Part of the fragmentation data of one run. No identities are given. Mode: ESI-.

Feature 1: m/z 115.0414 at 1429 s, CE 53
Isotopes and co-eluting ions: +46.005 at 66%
m/z        相対強度
52.9155    82
55.5880    90
64.8435    94
76.8405    100

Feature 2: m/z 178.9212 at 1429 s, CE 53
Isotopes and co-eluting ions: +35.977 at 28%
m/z        相対強度
56.7324    72
57.9757    83
58.4350    59
58.8820    57
60.9191    69
91.7137    73
91.8286    83
113.2385   75
134.7401   100

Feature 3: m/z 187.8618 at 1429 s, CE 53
m/z        相対強度
61.9883    100
65.3709    69
69.5268    64
69.8368    70
76.2763    63
141.8690   78
156.1099   64
161.6605   71

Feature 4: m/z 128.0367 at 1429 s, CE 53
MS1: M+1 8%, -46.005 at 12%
m/z        相対強度
50.7383    67
82.1905    61
86.4206    57
87.5009    66
89.2977    63
95.0305    71
128.0370   100

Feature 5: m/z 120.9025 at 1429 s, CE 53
m/z        相対強度
50.4221    60
52.7828    76
52.8022    63
58.7193    78
61.7197    77
67.2311    79
71.6395    69
73.8078    71
82.7450    74
105.7502   100

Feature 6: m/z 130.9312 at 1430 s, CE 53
m/z        相対強度
53.8441    50
61.4381    44
62.5415    34
63.3673    37
66.1891    46
67.7434    39
85.0664    100
116.5978   46

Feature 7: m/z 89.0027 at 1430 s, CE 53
m/z        相対強度
71.0139    100
87.0094    78

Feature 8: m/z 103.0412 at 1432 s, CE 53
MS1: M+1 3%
m/z        相対強度
51.1598    19
59.0138    100
73.0297    31
93.4766    27
103.0414   59

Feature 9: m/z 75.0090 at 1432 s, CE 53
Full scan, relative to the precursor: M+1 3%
m/z        相対強度
62.4873    8
66.3900    6
72.1481    8
75.0089    100

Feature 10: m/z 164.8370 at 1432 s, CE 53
m/z        相対強度
59.8889    48
74.9664    51
149.7699   63
164.8369   100

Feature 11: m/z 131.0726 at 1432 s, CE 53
m/z        相対強度
85.0664    100
86.9410    75
87.0458    67
101.9594   65

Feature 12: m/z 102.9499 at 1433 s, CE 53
m/z        相対強度
57.0346    47
59.0137    100
73.0296    40

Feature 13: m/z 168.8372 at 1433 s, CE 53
m/z        相対強度
66.4567    39
79.4004    44
96.4054    47
96.7442    40
116.7837   44
124.7060   42
145.2216   41
165.6433   44
168.8370   100

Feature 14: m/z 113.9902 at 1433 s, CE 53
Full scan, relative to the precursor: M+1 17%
m/z        相対強度
52.7142    67
58.8383    75
79.7371    75
91.0872    87
92.8946    100
95.7955    87

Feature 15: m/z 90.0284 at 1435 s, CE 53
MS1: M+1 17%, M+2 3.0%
m/z        相対強度
51.2122    5
53.0058    5
54.6330    4
65.0015    5
67.4467    5
75.5858    5
90.0285    100

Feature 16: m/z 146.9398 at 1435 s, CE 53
m/z        相対強度
61.9883    100
69.7697    4
87.9258    8
102.9498   5

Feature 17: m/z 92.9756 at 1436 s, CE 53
m/z        相対強度
65.0145    93
65.0631    83
72.8754    84
77.1107    100
86.9639    89

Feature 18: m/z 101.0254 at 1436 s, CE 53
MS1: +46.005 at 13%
m/z        相対強度
52.7444    100
57.6238    77

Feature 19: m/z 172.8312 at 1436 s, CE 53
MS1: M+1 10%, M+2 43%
m/z        相対強度
52.9840    38
54.5670    40
66.7098    45
75.1412    46
87.7991    45
96.4882    40
129.4422   47
154.9487   72
172.8315   100

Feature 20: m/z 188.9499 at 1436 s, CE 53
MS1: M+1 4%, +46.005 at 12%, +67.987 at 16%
m/z        相対強度
51.5939    59
55.6399    53
66.2702    58
93.1438    81
117.9971   62
144.9605   100
164.4790   78
183.0929   66

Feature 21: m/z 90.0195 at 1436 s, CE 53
m/z        相対強度
55.0634    84
58.3188    84
62.4319    93
72.1394    91
79.8440    100

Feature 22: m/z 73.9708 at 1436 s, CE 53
m/z        相対強度
58.8052    90
61.4667    88
73.9706    100

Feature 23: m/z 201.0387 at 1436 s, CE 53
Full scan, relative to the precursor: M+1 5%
m/z        相対強度
53.5249    23
57.4925    22
64.5629    28
89.0252    100
105.2563   33
107.9180   28
116.6414   26
161.7932   27
169.2632   29

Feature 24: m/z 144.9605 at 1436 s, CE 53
m/z        相対強度
50.8795    68
52.1468    69
84.5111    100
105.5516   86
119.7423   92
136.7008   92
137.5631   85

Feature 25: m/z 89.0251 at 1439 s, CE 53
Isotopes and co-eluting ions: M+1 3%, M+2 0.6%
m/z        相対強度
71.0139    4
87.0095    1
89.0252    100

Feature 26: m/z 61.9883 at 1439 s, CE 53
m/z        相対強度
61.9883    100

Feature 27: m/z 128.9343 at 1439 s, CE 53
m/z        相対強度
84.9437    100
84.9483    25

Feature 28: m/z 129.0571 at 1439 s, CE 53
m/z        相対強度
66.0288    21
69.0666    23
84.9437    100
91.9739    29

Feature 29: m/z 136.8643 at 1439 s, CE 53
m/z        相対強度
63.2402    15
93.0355    80
136.8643   100

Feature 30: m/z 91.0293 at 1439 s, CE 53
m/z        相対強度
57.3856    21
73.4322    25
91.0296    100

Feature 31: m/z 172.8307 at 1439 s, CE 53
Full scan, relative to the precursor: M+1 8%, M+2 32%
m/z        相対強度
52.7953    24
53.6030    20
55.2740    23
58.3827    25
58.5836    23
58.6275    24
60.7921    25
62.0194    21
72.7505    25
154.9483   42
172.8316   100

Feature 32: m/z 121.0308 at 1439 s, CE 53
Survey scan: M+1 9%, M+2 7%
m/z        相対強度
53.4971    9
73.1958    11
82.7679    10
90.0517    13
103.3720   13
121.0310   100

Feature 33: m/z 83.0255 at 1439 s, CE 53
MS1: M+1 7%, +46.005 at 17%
m/z        相対強度
51.0746    26
51.9987    28
52.9319    25
58.8879    29
59.0448    25
59.9689    27
61.0521    29
62.0830    25
66.0771    33
69.0487    26
69.9951    40
70.9504    28
74.0325    36
83.0256    100

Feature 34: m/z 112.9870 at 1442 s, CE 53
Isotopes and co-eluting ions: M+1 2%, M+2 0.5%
m/z        相対強度
68.9958    100

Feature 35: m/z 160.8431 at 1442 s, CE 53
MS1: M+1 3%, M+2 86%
m/z        相対強度
60.0527    14
80.9812    17
103.0709   16
160.8431   100

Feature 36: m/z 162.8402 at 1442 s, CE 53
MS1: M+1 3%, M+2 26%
m/z        相対強度
57.0624    16
61.9884    15
62.5790    15
63.8694    19
85.7325    17
95.2576    22
100.5393   23
115.5085   17
142.8053   18
162.8406   100

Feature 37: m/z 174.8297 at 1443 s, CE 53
m/z        相対強度
90.9723    24
96.0003    16
118.9676   67
146.9626   100
174.8294   39

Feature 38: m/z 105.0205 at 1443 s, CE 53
m/z        相対強度
53.9085    60
54.6185    58
59.0136    100
61.5161    69
79.0007    67
85.3764    73
97.8354    77

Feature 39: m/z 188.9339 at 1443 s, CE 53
m/z        相対強度
91.9758    100
125.0763   85
137.0702   91
149.0478   83

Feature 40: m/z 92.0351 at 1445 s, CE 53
m/z        相対強度
61.1799    3
64.1836    3
71.5193    3
92.0352    100

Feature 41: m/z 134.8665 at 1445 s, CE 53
m/z        相対強度
59.3426    7
60.1043    7
64.8510    7
89.0255    9
134.8666   100

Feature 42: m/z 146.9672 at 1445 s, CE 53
m/z        相対強度
58.9590    5
61.9883    100
87.9259    9
102.9498   8

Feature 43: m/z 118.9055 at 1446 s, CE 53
m/z        相対強度
56.2094    91
57.6129    94
72.7361    94
80.0679    100
91.9751    98

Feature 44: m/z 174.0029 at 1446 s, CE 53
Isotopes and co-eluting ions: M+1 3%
m/z        相対強度
61.9884    100
84.6719    7
99.9573    7

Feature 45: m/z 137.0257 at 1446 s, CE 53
m/z        相対強度
57.4512    18
80.1506    20
82.4810    20
93.0354    100
117.7144   25
131.1222   25

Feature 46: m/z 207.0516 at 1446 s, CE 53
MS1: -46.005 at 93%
m/z        相対強度
50.3407    71
54.8789    88
79.7898    77
82.1049    84
91.0394    92
91.7953    90
98.2491    100
171.2849   91

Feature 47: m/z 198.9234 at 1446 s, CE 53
m/z        相対強度
56.0476    67
97.4992    95
121.8434   100
146.9463   90

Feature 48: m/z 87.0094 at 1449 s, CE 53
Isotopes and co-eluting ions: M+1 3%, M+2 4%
m/z        相対強度
50.0638    21
51.0382    23
51.8205    27
68.6774    27
87.0094    100

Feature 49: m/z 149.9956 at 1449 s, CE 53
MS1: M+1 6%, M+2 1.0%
m/z        相対強度
53.7489    84
60.5812    80
70.1394    87
89.1002    91
91.9763    85
106.0057   100
120.6861   85
142.3432   95

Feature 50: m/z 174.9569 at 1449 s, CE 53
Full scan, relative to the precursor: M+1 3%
m/z        相対強度
90.9722    42
94.9774    14
118.9677   100
146.9628   85

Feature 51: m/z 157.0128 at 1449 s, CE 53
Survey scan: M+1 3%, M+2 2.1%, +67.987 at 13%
m/z        相対強度
51.2203    18
56.7251    17
63.8948    18
79.2450    18
82.2748    20
89.0249    100
89.6121    21
101.1710   19
121.8027   21

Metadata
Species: Rattus norvegicus
Acquired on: Thermo Q Exactive Orbitrap
Run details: health: control (group housed); treatment: fluoxetine; material: serum; dose: 15 mg/kg/day; time: 3 weeks treatment; chromatography: HILIC; SeQuant ZIC-HILIC (150 x 2.1mm,5um)
Title: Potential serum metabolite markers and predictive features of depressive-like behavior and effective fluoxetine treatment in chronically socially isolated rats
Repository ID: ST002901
